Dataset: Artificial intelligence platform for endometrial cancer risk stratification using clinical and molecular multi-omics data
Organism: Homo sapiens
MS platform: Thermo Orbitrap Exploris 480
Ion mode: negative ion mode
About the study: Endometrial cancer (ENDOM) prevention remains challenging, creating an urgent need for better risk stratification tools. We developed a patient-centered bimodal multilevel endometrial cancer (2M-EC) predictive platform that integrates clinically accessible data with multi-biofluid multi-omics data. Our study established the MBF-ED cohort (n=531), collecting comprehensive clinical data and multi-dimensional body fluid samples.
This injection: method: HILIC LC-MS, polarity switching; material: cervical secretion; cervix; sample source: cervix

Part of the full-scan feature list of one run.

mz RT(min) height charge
784.505 2.83 2.1e5 -
226.120 2.83 1.8e5 -
135.971 2.83 1.7e5 -
209.046 2.85 1.7e6 -
281.054 2.85 1.2e6 -
792.575 2.85 6.8e5 1
690.507 2.85 3.5e5 -
712.493 2.85 3.1e5 -
884.542 2.85 2.6e5 -
155.046 2.85 2.1e5 -
325.185 2.86 1.6e6 -
293.176 2.86 1.2e6 -
129.056 2.86 1.2e6 -
270.798 2.86 4.2e5 -
391.286 2.86 3.5e5 -
283.131 2.86 2.9e5 -
406.264 2.86 2.7e5 -
192.083 2.86 2.4e5 -
533.092 2.86 2.1e5 -
828.612 2.86 2.0e5 -
347.103 2.86 1.7e5 -
237.109 2.86 1.5e5 -
495.273 2.87 1.4e6 1
310.174 2.87 4.7e5 -
266.804 2.87 4.5e5 -
300.749 2.87 4.1e5 -
286.772 2.87 4.1e5 -
302.746 2.87 3.8e5 -
105.019 2.87 3.2e5 -
159.103 2.87 3.0e5 -
130.944 2.87 2.6e5 -
230.025 2.87 2.5e5 -
118.970 2.88 4.9e5 -
245.078 2.88 4.9e5 -
116.035 2.88 2.7e5 -
272.795 2.88 2.5e5 -
284.089 2.88 2.4e5 -
226.816 2.88 2.4e5 -
490.306 2.88 1.9e5 -
487.306 2.89 1.9e6 1
